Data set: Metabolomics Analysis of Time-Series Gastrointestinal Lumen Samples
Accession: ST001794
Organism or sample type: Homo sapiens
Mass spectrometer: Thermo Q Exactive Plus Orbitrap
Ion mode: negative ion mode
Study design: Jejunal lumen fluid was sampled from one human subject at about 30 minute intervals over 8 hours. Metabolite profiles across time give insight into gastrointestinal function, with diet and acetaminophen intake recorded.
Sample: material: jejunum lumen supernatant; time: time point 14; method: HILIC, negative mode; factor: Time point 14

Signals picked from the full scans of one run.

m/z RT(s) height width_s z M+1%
83.0122 150 1.2e5 4 - -
71.0122 150 1.1e5 5 - -
85.0278 150 4.3e5 4 - -
101.9321 150 3.0e5 19 - -
134.8634 150 3.0e5 85 - -
331.0828 150 2.7e5 3 1 14
97.0278 150 2.5e5 5 1 4
166.0493 150 1.9e5 5 1 6
265.0182 150 1.1e5 5 - -
363.0380 150 8.2e4 6 - -
251.0115 150 7.5e4 9 - -
221.9015 151 1.0e5 18 - -
227.0912 151 1.0e5 9 - -
330.0872 151 7.5e4 3 - -
89.0228 151 5.9e5 12 1 4
187.0405 151 1.9e5 5 - -
111.0183 151 1.9e5 2 - -
84.0075 151 1.7e5 12 - -
116.9269 151 3.9e5 6 - -
301.0123 151 2.0e5 6 - -
257.1132 151 7.9e4 7 - -
323.0760 151 7.9e4 13 - -
143.0332 151 7.8e4 6 - -
432.3102 152 2.5e5 5 1 34
169.8324 152 2.3e5 34 - -
251.0549 152 2.2e5 12 1 17
167.8351 152 2.1e5 34 - -
168.0287 152 1.4e5 6 - -
129.0540 152 1.3e5 18 - -
182.0444 152 1.3e5 6 - -
287.0220 152 1.2e5 6 2 29
171.8300 152 1.2e5 34 - -
65.0129 153 2.5e5 3 - -
379.1285 153 1.3e5 5 - -
123.0435 153 8.9e4 6 - -
239.0548 154 5.7e5 12 1 13
273.0606 154 1.9e5 5 - -
167.0334 154 1.8e5 6 1 11
205.0493 154 1.4e5 14 1 19
108.0200 154 1.3e5 5 - -
140.9844 154 8.4e4 8 - -
177.0213 155 1.1e5 7 - -
111.0183 155 3.1e5 6 - -
159.0283 155 1.2e5 5 - -
65.0129 156 2.1e5 2 - -
184.0600 156 3.1e5 9 1 10
158.0807 156 4.2e5 6 1 8
232.9750 157 8.1e4 4 - -
173.0440 158 3.9e5 5 - -
160.9339 158 1.3e5 33 - -
61.9868 158 5.3e5 14 - -
132.8662 158 4.3e5 19 - -
116.9269 158 4.2e5 5 - -
253.0280 158 1.8e5 5 1 14
263.0563 158 9.1e4 6 - -
217.0512 159 2.2e5 5 - -
213.0391 159 8.6e4 4 - -
181.0491 159 3.0e5 7 - -
258.9907 159 2.3e5 6 1 10
111.0071 159 1.3e5 5 - -
243.0265 159 8.5e4 5 - -
112.9839 160 4.0e5 2 - -
169.0490 160 2.9e5 19 - -
225.0392 160 1.7e5 4 1 15
144.9218 161 5.8e5 3 - -
471.2403 161 7.8e4 16 - -
228.0501 162 2.7e5 5 1 11
65.0129 163 2.6e5 26 - -
246.9906 163 3.4e5 5 - -
215.0548 163 1.1e5 5 - -
195.0760 163 9.2e4 7 - -
170.0443 164 2.1e5 5 1 8
144.9218 164 5.2e5 3 - -
111.0071 167 8.8e4 4 - -
202.1071 168 5.3e5 7 1 10
232.9749 168 2.8e5 6 1 9
87.0435 168 2.1e5 2 - -
240.1342 169 4.0e5 8 1 12
276.1109 169 2.6e5 17 1 11
111.0071 169 7.7e4 2 - -
286.1397 170 1.3e5 8 1 15
220.0531 172 1.8e5 5 1 21
159.0647 172 5.0e5 6 1 9
287.0873 172 2.2e5 11 1 11
241.0817 172 1.7e5 11 1 12
277.0585 173 2.0e5 5 - -
87.0435 173 6.0e5 2 - -
273.0606 173 5.1e5 6 1 12
193.0127 173 1.6e5 4 - -
245.0920 174 5.2e5 8 1 15
129.0177 174 3.3e5 6 1 7
273.0773 174 1.1e5 4 - -
197.0209 174 1.0e5 3 - -
112.0134 174 1.0e5 5 - -
243.0264 174 8.5e4 3 - -
187.0056 174 5.7e5 4 1 7
173.0440 174 4.1e5 7 1 9
130.0492 174 4.1e5 1 - -
167.0334 174 3.8e5 5 1 7
99.0071 174 1.6e5 9 - -
85.0279 175 2.6e5 7 - -
117.9270 175 1.6e5 7 - -
293.0657 175 1.4e5 9 - -
123.0435 175 1.2e5 6 - -
115.0384 175 1.2e5 9 - -
195.0647 175 9.9e4 9 - -
133.0126 175 9.5e4 9 - -
281.0655 175 7.6e4 9 - -
255.0501 175 7.6e4 10 - -
112.9839 175 5.5e5 9 - -
221.0443 175 4.4e5 7 1 14
187.9404 175 4.4e5 20 - -
101.9321 175 3.7e5 48 - -
211.0599 175 3.7e5 7 - -
251.0114 175 2.8e5 4 - -
265.1469 175 2.0e5 7 - -
297.1518 175 2.0e5 5 - -
227.0549 175 2.0e5 8 - -
111.0071 175 1.9e5 5 - -
98.9375 175 1.7e5 51 - -
229.0705 175 1.7e5 8 - -
153.0541 175 1.7e5 6 - -
269.0657 175 1.7e5 7 - -
237.0757 175 1.7e5 8 - -
261.0604 175 1.6e5 4 - -
267.0864 175 1.4e5 8 - -
138.0180 175 1.4e5 24 - -
341.0653 175 1.3e5 9 - -
237.0391 175 1.3e5 7 - -
69.0330 175 1.2e5 5 - -
243.0973 175 1.2e5 7 - -
175.0597 175 1.1e5 7 - -
102.9303 175 1.1e5 30 - -
250.0711 175 1.1e5 7 - -
194.0158 175 1.1e5 5 - -
299.1025 175 1.0e5 3 - -
291.0866 175 1.0e5 7 - -
237.0866 175 9.9e4 5 - -
171.0283 175 9.2e4 7 - -
311.0546 175 8.9e4 9 - -
261.0765 175 8.9e4 6 - -
132.9945 175 8.8e4 3 - -
68.9941 175 7.7e4 20 - -
168.0650 175 7.5e4 4 - -
297.0969 175 7.5e4 9 - -
253.0706 176 4.9e5 8 - -
311.1675 176 4.5e5 6 1 17
199.0597 176 4.2e5 5 1 11
195.0122 176 4.1e5 5 - -
165.0177 176 3.7e5 10 - -
325.1830 176 3.6e5 6 1 24
271.0813 176 3.4e5 5 - -
257.0656 176 3.3e5 7 1 13
247.9982 176 3.2e5 5 - -
241.0706 176 2.9e5 8 1 14
186.0757 176 2.8e5 5 - -
75.0071 176 2.6e5 7 - -
245.0655 176 2.6e5 6 - -
255.1339 176 2.2e5 6 - -
87.0071 176 2.1e5 7 - -
209.0442 176 2.0e5 9 - -
259.0166 176 1.8e5 3 - -
117.0345 176 1.8e5 4 - -
367.1020 176 1.7e5 8 - -
199.0709 176 1.6e5 5 - -
145.0490 176 1.6e5 7 - -
117.0175 176 1.6e5 7 - -
232.9302 176 1.6e5 15 - -
145.0298 176 1.6e5 5 - -
182.0444 176 1.5e5 10 - -
235.0600 176 1.4e5 7 - -
245.0115 176 1.4e5 4 - -
181.0492 176 1.3e5 9 - -
295.0812 176 1.2e5 8 - -
283.0815 176 1.2e5 7 - -
180.0651 176 1.1e5 6 - -
344.0431 176 1.1e5 4 - -
210.0395 176 1.1e5 6 - -
213.0392 176 1.0e5 6 - -
217.0703 176 1.0e5 7 - -
182.0807 176 1.0e5 6 - -
275.0551 176 1.0e5 8 - -
315.0975 176 1.0e5 5 - -
309.0970 176 1.0e5 7 - -
249.0756 176 9.9e4 7 - -
143.0332 176 9.6e4 13 - -
172.9564 176 9.1e4 4 - -
156.9948 176 8.8e4 4 - -
321.0969 176 8.7e4 7 - -
305.0656 176 8.7e4 9 - -
88.0388 176 8.6e4 3 - -
206.0809 176 8.5e4 6 - -
212.0914 176 8.0e4 6 - -
323.0760 176 8.0e4 7 - -
293.1770 176 7.9e4 6 - -
262.0713 176 7.6e4 7 - -
216.9603 176 7.5e4 8 - -
291.0973 176 7.5e4 7 - -
239.9961 176 7.4e4 6 - -
184.0601 176 5.1e5 4 1 10
